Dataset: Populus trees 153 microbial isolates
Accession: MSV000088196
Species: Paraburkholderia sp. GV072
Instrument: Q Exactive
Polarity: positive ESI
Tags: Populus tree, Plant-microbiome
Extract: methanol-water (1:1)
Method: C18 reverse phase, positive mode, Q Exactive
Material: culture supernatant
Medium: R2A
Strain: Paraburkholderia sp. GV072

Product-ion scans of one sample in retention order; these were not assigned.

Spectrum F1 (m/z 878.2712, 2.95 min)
1. picco 646.1923: 999
2. picco 537.1522: 543
3. picco 664.2025: 448
4. picco 493.1266: 363
5. picco 628.1808: 285
6. picco 619.1813: 259
7. picco 535.1613: 237
8. picco 602.2026: 234
9. picco 641.1743: 229
10. picco 465.1052: 221
11. picco 553.1212: 212
12. picco 535.1111: 199
13. picco 341.0918: 193
14. picco 770.2661: 192

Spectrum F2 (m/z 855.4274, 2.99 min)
1. picco 407.2293: 999
2. picco 213.1235: 390
3. picco 310.1764: 255
4. picco 408.2325: 107
5. picco 195.1130: 66
6. picco 447.1879: 61
7. picco 126.0550: 48
8. picco 350.1352: 48
9. picco 116.0707: 32
10. picco 214.1267: 23
11. picco 544.2390: 21

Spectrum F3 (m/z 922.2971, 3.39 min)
1. picco 590.1298: 999
2. picco 537.1524: 859
3. picco 493.1265: 571
4. picco 511.1384: 518
5. picco 608.1393: 410
6. picco 572.1196: 358
7. picco 641.1742: 326
8. picco 535.1081: 318
9. picco 814.2908: 310
10. picco 597.1481: 274
11. picco 553.1196: 270
12. picco 479.0983: 267
13. picco 770.2673: 256
14. picco 467.1482: 212

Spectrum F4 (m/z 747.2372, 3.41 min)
1. picco 575.1550: 999
2. picco 369.1223: 987
3. picco 412.0683: 803
4. picco 537.1761: 716
5. picco 407.1017: 629
6. picco 531.1654: 622
7. picco 365.0186: 440
8. picco 395.1380: 424
9. picco 381.0631: 390
10. picco 462.1445: 369
11. picco 354.0499: 348
12. picco 493.1864: 346
13. picco 519.1660: 321
14. picco 368.0770: 313

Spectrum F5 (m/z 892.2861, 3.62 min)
1. picco 660.2085: 999
2. picco 678.2185: 373
3. picco 622.2288: 287
4. picco 562.1353: 245
5. picco 661.2110: 220
6. picco 493.1180: 204
7. picco 463.1026: 191
8. picco 537.1509: 190
9. picco 628.1821: 182
10. picco 569.1792: 169
11. picco 353.0909: 166
12. picco 525.1522: 151
13. picco 600.1874: 120
14. picco 495.1298: 120

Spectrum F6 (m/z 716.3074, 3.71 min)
1. picco 686.3106: 999
2. picco 613.2578: 241
3. picco 687.3143: 188
4. picco 429.1837: 178
5. picco 398.1905: 133
6. picco 280.1764: 93
7. picco 239.0644: 76
8. picco 454.2162: 70
9. picco 354.1770: 66
10. picco 252.1212: 58
11. picco 611.2792: 55
12. picco 594.2738: 49
13. picco 539.2683: 44
14. picco 356.1309: 35

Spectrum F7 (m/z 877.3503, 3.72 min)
1. picco 833.4540: 999
2. picco 415.1158: 541
3. picco 418.1269: 424
4. picco 526.2101: 416
5. picco 570.2362: 404
6. picco 427.1418: 362
7. picco 383.1156: 305
8. picco 741.2887: 287
9. picco 339.0890: 278
10. picco 614.2634: 278
11. picco 508.1997: 256
12. picco 502.1707: 197
13. picco 599.2247: 190
14. picco 509.1950: 166

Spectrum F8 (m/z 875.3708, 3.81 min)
1. picco 785.3784: 999
2. picco 756.3395: 299
3. picco 786.3812: 243
4. picco 815.3763: 136
5. picco 528.2518: 133
6. picco 712.3365: 126
7. picco 411.1855: 93
8. picco 757.3434: 74
9. picco 338.1325: 66
10. picco 642.3201: 59
11. picco 513.2408: 53
12. picco 741.3961: 46
13. picco 454.2164: 45
14. picco 326.1564: 45

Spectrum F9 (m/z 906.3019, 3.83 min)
1. picco 674.2233: 999
2. picco 537.1526: 568
3. picco 493.1268: 403
4. picco 692.2336: 388
5. picco 630.2347: 294
6. picco 656.2123: 289
7. picco 641.1746: 238
8. picco 647.2123: 236
9. picco 511.1393: 227
10. picco 563.1939: 216
11. picco 456.0946: 215
12. picco 798.2986: 197
13. picco 597.1481: 197
14. picco 675.2264: 195

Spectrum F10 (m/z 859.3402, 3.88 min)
1. picco 415.1158: 999
2. picco 418.1266: 932
3. picco 552.2255: 574
4. picco 528.1879: 450
5. picco 535.2103: 398
6. picco 581.2159: 381
7. picco 534.2158: 342
8. picco 365.1040: 324
9. picco 430.1397: 318
10. picco 478.2246: 274
11. picco 507.2152: 274
12. picco 540.1749: 218
13. picco 440.1108: 212
14. picco 506.2193: 207

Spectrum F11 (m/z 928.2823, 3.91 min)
1. picco 619.1304: 999
2. picco 559.1344: 746
3. picco 533.1198: 711
4. picco 575.1038: 710
5. picco 545.1055: 586
6. picco 651.1691: 551
7. picco 501.1160: 525
8. picco 577.1444: 482
9. picco 518.0949: 468
10. picco 607.1434: 466
11. picco 589.1326: 401
12. picco 714.2156: 396
13. picco 633.1588: 394
14. picco 658.2275: 372

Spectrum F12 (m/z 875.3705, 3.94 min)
1. picco 785.3790: 999
2. picco 756.3397: 294
3. picco 786.3812: 219
4. picco 528.2521: 150
5. picco 712.3397: 134
6. picco 815.3766: 131
7. picco 411.1855: 92
8. picco 757.3438: 84
9. picco 338.1324: 73
10. picco 741.3956: 60
11. picco 642.3195: 56
12. picco 537.1526: 48
13. picco 513.2397: 42
14. picco 713.3510: 40

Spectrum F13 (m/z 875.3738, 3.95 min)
1. picco 785.3790: 999
2. picco 756.3400: 285
3. picco 786.3819: 244
4. picco 815.3781: 142
5. picco 712.3452: 123
6. picco 528.2518: 123
7. picco 411.1862: 90
8. picco 757.3442: 79
9. picco 642.3203: 62
10. picco 338.1328: 58
11. picco 513.2397: 57
12. picco 553.2852: 53
13. picco 326.1564: 48
14. picco 713.3479: 42

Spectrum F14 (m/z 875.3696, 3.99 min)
1. picco 785.3786: 999
2. picco 756.3405: 301
3. picco 786.3818: 300
4. picco 815.3752: 142
5. picco 712.3451: 108
6. picco 528.2519: 106
7. picco 411.1849: 76
8. picco 642.3201: 75
9. picco 757.3434: 60
10. picco 713.3478: 59
11. picco 338.1324: 59
12. picco 254.1113: 52
13. picco 553.2855: 47
14. picco 454.2162: 47

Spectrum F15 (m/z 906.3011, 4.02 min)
1. picco 674.2236: 999
2. picco 509.1318: 610
3. picco 700.2403: 568
4. picco 537.1548: 566
5. picco 491.1228: 517
6. picco 449.1365: 491
7. picco 519.1427: 447
8. picco 337.0600: 446
9. picco 493.1259: 380
10. picco 692.2323: 368
11. picco 754.2723: 364
12. picco 736.2603: 343
13. picco 662.2618: 340
14. picco 718.2494: 334

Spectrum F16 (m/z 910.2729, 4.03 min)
1. picco 501.1161: 999
2. picco 601.1200: 946
3. picco 489.1290: 695
4. picco 541.1239: 686
5. picco 559.1353: 493
6. picco 633.1593: 475
7. picco 684.2430: 453
8. picco 531.1129: 412
9. picco 571.1217: 400
10. picco 585.1500: 375
11. picco 544.1107: 372
12. picco 589.1326: 353
13. picco 603.1605: 311
14. picco 529.1129: 284

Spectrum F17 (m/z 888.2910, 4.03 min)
1. picco 449.1363: 999
2. picco 519.1423: 871
3. picco 509.1321: 830
4. picco 700.2394: 660
5. picco 534.2020: 485
6. picco 644.2501: 484
7. picco 491.1222: 466
8. picco 682.2288: 452
9. picco 662.2608: 388
10. picco 467.1467: 363
11. picco 479.1339: 333
12. picco 337.0594: 328
13. picco 395.1381: 320
14. picco 656.2499: 302

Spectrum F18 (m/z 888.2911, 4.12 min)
1. picco 799.3945: 999
2. picco 449.1363: 397
3. picco 519.1423: 355
4. picco 509.1320: 353
5. picco 770.3551: 301
6. picco 700.2394: 280
7. picco 644.2498: 229
8. picco 534.2014: 203
9. picco 491.1226: 185
10. picco 682.2286: 184
11. picco 662.2606: 173
12. picco 479.1346: 164
13. picco 718.2505: 151
14. picco 656.2500: 145

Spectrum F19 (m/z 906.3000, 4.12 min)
1. picco 674.2236: 999
2. picco 537.1521: 515
3. picco 493.1274: 382
4. picco 692.2329: 361
5. picco 656.2121: 317
6. picco 630.2352: 314
7. picco 511.1372: 272
8. picco 675.2287: 270
9. picco 563.1967: 238
10. picco 641.1749: 226
11. picco 815.3699: 225
12. picco 798.2985: 213
13. picco 816.3721: 208
14. picco 569.1418: 184

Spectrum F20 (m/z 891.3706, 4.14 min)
1. picco 800.3974: 999
2. picco 801.4000: 636
3. picco 771.3593: 319
4. picco 772.3622: 165
5. picco 429.1309: 164
6. picco 830.3958: 150
7. picco 727.3452: 142
8. picco 543.2708: 114
9. picco 542.2683: 114
10. picco 526.2089: 79
11. picco 831.4005: 79
12. picco 432.1420: 73
13. picco 799.3927: 67
14. picco 383.1146: 67

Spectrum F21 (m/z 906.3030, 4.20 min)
1. picco 674.2231: 999
2. picco 688.2397: 562
3. picco 537.1537: 507
4. picco 692.2339: 434
5. picco 656.2130: 393
6. picco 493.1275: 298
7. picco 641.1745: 277
8. picco 630.2339: 245
9. picco 563.1923: 237
10. picco 535.1118: 205
11. picco 564.1767: 199
12. picco 754.2740: 198
13. picco 675.2263: 194
14. picco 337.0602: 192

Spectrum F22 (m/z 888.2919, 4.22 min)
1. picco 509.1319: 999
2. picco 449.1364: 903
3. picco 519.1426: 898
4. picco 700.2401: 891
5. picco 799.3933: 738
6. picco 662.2606: 600
7. picco 644.2502: 554
8. picco 534.2021: 493
9. picco 682.2278: 444
10. picco 718.2516: 426
11. picco 491.1217: 420
12. picco 479.1344: 361
13. picco 337.0595: 352
14. picco 467.1458: 351

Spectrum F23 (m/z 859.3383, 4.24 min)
1. picco 829.3403: 999
2. picco 785.3137: 895
3. picco 599.2283: 425
4. picco 767.3029: 376
5. picco 811.3292: 375
6. picco 581.2183: 374
7. picco 528.1877: 371
8. picco 602.2120: 363
9. picco 537.1913: 308
10. picco 415.1164: 292
11. picco 703.2349: 292
12. picco 783.3342: 276
13. picco 418.1267: 269
14. picco 739.3096: 268

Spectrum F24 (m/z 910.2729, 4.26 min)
1. picco 549.1247: 999
2. picco 571.1219: 928
3. picco 619.1302: 811
4. picco 589.1328: 768
5. picco 615.1483: 649
6. picco 645.1459: 492
7. picco 559.1342: 388
8. picco 501.1151: 312
9. picco 633.1597: 298
10. picco 541.1227: 289
11. picco 601.1193: 257
12. picco 585.1495: 243
13. picco 663.1605: 223
14. picco 603.1620: 214

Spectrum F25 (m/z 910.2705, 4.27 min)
1. picco 549.1248: 999
2. picco 571.1220: 822
3. picco 619.1305: 779
4. picco 589.1329: 708
5. picco 615.1487: 571
6. picco 645.1462: 483
7. picco 559.1345: 344
8. picco 633.1595: 335
9. picco 501.1168: 302
10. picco 541.1241: 285
11. picco 601.1204: 250
12. picco 527.0953: 220
13. picco 603.1611: 219
14. picco 553.1110: 201

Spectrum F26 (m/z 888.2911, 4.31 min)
1. picco 535.1112: 999
2. picco 465.1061: 989
3. picco 337.0599: 473
4. picco 320.0572: 437
5. picco 447.0961: 430
6. picco 579.1378: 398
7. picco 492.0928: 364
8. picco 280.0385: 343
9. picco 623.1646: 285
10. picco 352.0709: 252
11. picco 561.1276: 225
12. picco 298.0492: 217
13. picco 491.1216: 208
14. picco 483.1170: 196

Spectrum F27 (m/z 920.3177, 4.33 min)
1. picco 688.2397: 999
2. picco 706.2496: 301
3. picco 562.1349: 164
4. picco 525.1531: 155
5. picco 650.2601: 154
6. picco 358.0446: 152
7. picco 463.1022: 145
8. picco 353.0911: 135
9. picco 537.1510: 134
10. picco 656.2136: 134
11. picco 493.1179: 128
12. picco 551.1682: 117
13. picco 670.2274: 106
14. picco 495.1293: 104

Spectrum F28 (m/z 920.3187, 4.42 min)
1. picco 688.2399: 999
2. picco 706.2503: 294
3. picco 650.2607: 240
4. picco 562.1338: 230
5. picco 463.1023: 230
6. picco 537.1502: 230
7. picco 493.1145: 190
8. picco 656.2125: 188
9. picco 689.2426: 166
10. picco 569.1801: 157
11. picco 456.0937: 155
12. picco 525.1527: 131
13. picco 495.1288: 124
14. picco 551.1686: 121

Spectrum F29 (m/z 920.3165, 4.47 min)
1. picco 688.2397: 999
2. picco 706.2503: 348
3. picco 650.2606: 240
4. picco 493.1177: 210
5. picco 463.1032: 201
6. picco 537.1512: 200
7. picco 569.1796: 184
8. picco 562.1343: 183
9. picco 689.2422: 177
10. picco 656.2136: 169
11. picco 525.1529: 160
12. picco 353.0913: 155
13. picco 495.1295: 140
14. picco 456.0946: 126

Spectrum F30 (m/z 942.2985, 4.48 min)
1. picco 651.1576: 999
2. picco 559.1219: 817
3. picco 607.1303: 762
4. picco 527.0955: 609
5. picco 537.1248: 382
6. picco 603.1484: 350
7. picco 364.1485: 327
8. picco 621.1591: 239
9. picco 633.1467: 227
10. picco 577.1312: 224
11. picco 672.2433: 222
12. picco 581.1510: 216
13. picco 619.1308: 213
14. picco 853.2646: 207

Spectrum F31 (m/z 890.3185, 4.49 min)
1. picco 688.2400: 999
2. picco 463.1032: 460
3. picco 493.1225: 443
4. picco 525.1520: 402
5. picco 650.2612: 355
6. picco 353.0909: 352
7. picco 537.1531: 320
8. picco 656.2137: 275
9. picco 507.1419: 251
10. picco 369.1227: 246
11. picco 628.2189: 246
12. picco 481.1625: 236
13. picco 569.1798: 231
14. picco 546.1657: 211

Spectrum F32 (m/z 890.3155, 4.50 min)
1. picco 688.2399: 999
2. picco 493.1225: 449
3. picco 463.1028: 418
4. picco 353.0911: 362
5. picco 525.1525: 361
6. picco 650.2611: 357
7. picco 656.2139: 298
8. picco 537.1525: 278
9. picco 481.1632: 229
10. picco 507.1453: 228
11. picco 628.2186: 218
12. picco 569.1804: 217
13. picco 369.1221: 207
14. picco 546.1660: 203

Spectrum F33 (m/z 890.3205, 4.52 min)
1. picco 688.2397: 999
2. picco 463.1032: 500
3. picco 493.1239: 441
4. picco 525.1522: 375
5. picco 353.0913: 356
6. picco 537.1513: 335
7. picco 656.2128: 329
8. picco 650.2623: 311
9. picco 689.2437: 269
10. picco 481.1631: 261
11. picco 507.1431: 228
12. picco 546.1656: 218
13. picco 337.0357: 201
14. picco 436.0930: 198

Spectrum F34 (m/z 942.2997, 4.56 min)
1. picco 651.1570: 999
2. picco 607.1301: 984
3. picco 559.1226: 866
4. picco 527.0953: 607
5. picco 603.1503: 379
6. picco 537.1254: 370
7. picco 364.1478: 363
8. picco 853.2648: 358
9. picco 633.1465: 284
10. picco 577.1318: 253
11. picco 571.1212: 238
12. picco 672.2437: 234
13. picco 581.1505: 229
14. picco 621.1601: 200

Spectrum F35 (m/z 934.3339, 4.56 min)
1. picco 702.2551: 999
2. picco 720.2661: 437
3. picco 551.1671: 415
4. picco 477.1187: 318
5. picco 670.2296: 310
6. picco 664.2757: 265
7. picco 456.0951: 244
8. picco 367.1072: 225
9. picco 507.1314: 214
10. picco 481.1497: 204
11. picco 583.1941: 199
12. picco 703.2576: 193
13. picco 372.0601: 187
14. picco 576.1488: 186

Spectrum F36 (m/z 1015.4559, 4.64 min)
1. picco 394.1438: 999
2. picco 120.0809: 809
3. picco 376.1330: 569
4. picco 507.2277: 393
5. picco 779.3411: 388
6. picco 273.1196: 261
7. picco 366.1490: 192
8. picco 576.2496: 117
9. picco 780.3407: 98
10. picco 348.1381: 97
11. picco 202.0827: 96
12. picco 395.1468: 91
13. picco 375.1666: 82
14. picco 594.2600: 80

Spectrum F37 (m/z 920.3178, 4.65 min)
1. picco 688.2397: 999
2. picco 706.2499: 391
3. picco 650.2605: 281
4. picco 562.1342: 211
5. picco 463.1030: 208
6. picco 493.1161: 208
7. picco 537.1506: 192
8. picco 656.2131: 192
9. picco 689.2421: 187
10. picco 353.0913: 176
11. picco 525.1526: 162
12. picco 495.1297: 153
13. picco 569.1799: 145
14. picco 456.0944: 142

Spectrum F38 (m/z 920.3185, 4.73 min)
1. picco 688.2394: 999
2. picco 706.2493: 348
3. picco 650.2610: 272
4. picco 562.1345: 230
5. picco 493.1139: 211
6. picco 463.1028: 187
7. picco 537.1506: 177
8. picco 689.2419: 173
9. picco 495.1307: 169
10. picco 656.2134: 164
11. picco 525.1526: 163
12. picco 456.0948: 134
13. picco 353.0909: 117
14. picco 467.1343: 115

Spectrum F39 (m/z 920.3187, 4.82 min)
1. picco 688.2393: 999
2. picco 706.2496: 385
3. picco 562.1346: 270
4. picco 537.1527: 217
5. picco 493.1227: 209
6. picco 463.1045: 207
7. picco 656.2131: 203
8. picco 650.2602: 195
9. picco 495.1293: 189
10. picco 456.0944: 181
11. picco 689.2413: 171
12. picco 569.1803: 164
13. picco 525.1518: 133
14. picco 369.1226: 113

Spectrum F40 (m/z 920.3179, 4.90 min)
1. picco 688.2383: 999
2. picco 706.2495: 434
3. picco 650.2612: 316
4. picco 569.1800: 240
5. picco 493.1179: 238
6. picco 463.1039: 238
7. picco 525.1524: 224
8. picco 689.2411: 220
9. picco 495.1281: 197
10. picco 467.1362: 163
11. picco 551.1662: 162
12. picco 353.0912: 162
13. picco 537.1487: 149
14. picco 456.0947: 144

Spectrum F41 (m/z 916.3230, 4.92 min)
1. picco 449.1364: 999
2. picco 509.1323: 921
3. picco 519.1422: 818
4. picco 728.2712: 636
5. picco 672.2819: 537
6. picco 491.1220: 491
7. picco 710.2598: 429
8. picco 562.2336: 426
9. picco 690.2927: 424
10. picco 684.2809: 363
11. picco 467.1471: 359
12. picco 337.0595: 322
13. picco 746.2819: 315
14. picco 479.1329: 309

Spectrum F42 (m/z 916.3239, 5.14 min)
1. picco 535.1110: 999
2. picco 465.1062: 966
3. picco 337.0599: 507
4. picco 579.1379: 473
5. picco 320.0571: 464
6. picco 492.0930: 386
7. picco 447.0955: 338
8. picco 280.0385: 279
9. picco 623.1652: 253
10. picco 352.0707: 228
11. picco 561.1275: 218
12. picco 483.1169: 214
13. picco 298.0493: 204
14. picco 491.1210: 189

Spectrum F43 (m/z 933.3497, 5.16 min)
1. picco 535.1108: 999
2. picco 465.1060: 759
3. picco 579.1379: 624
4. picco 623.1644: 531
5. picco 641.1761: 318
6. picco 447.0951: 315
7. picco 605.1533: 313
8. picco 320.0574: 273
9. picco 337.0600: 238
10. picco 492.0914: 217
11. picco 491.1211: 190
12. picco 352.0707: 177
13. picco 597.1481: 170
14. picco 561.1270: 163

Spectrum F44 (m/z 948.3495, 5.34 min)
1. picco 716.2708: 999
2. picco 734.2809: 331
3. picco 678.2921: 294
4. picco 463.1029: 243
5. picco 537.1507: 234
6. picco 493.1173: 210
7. picco 562.1347: 208
8. picco 717.2740: 198
9. picco 684.2449: 181
10. picco 525.1527: 174
11. picco 353.0914: 166
12. picco 495.1292: 163
13. picco 569.1790: 157
14. picco 467.1338: 125

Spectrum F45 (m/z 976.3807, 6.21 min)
1. picco 744.3015: 999
2. picco 762.3123: 301
3. picco 745.3036: 236
4. picco 706.3247: 209
5. picco 493.1196: 199
6. picco 463.1026: 193
7. picco 562.1351: 183
8. picco 495.1289: 158
9. picco 569.1801: 146
10. picco 353.0907: 146
11. picco 456.0940: 138
12. picco 712.2777: 137
13. picco 688.3128: 102
14. picco 602.2275: 100

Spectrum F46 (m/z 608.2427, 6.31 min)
1. picco 585.2266: 999
2. picco 567.2159: 484
3. picco 586.2299: 245
4. picco 608.2422: 162
5. picco 549.2044: 121
6. picco 568.2193: 104
7. picco 590.2325: 71
8. picco 493.1788: 46
9. picco 511.1898: 39
10. picco 550.2084: 26
11. picco 584.2322: 23
12. picco 123.0806: 22

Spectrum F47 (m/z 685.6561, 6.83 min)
1. picco 325.3217: 999
2. picco 343.3324: 389
3. picco 296.2953: 296
4. picco 326.3250: 125
5. picco 344.3357: 43
6. picco 326.3058: 41
7. picco 297.2985: 30
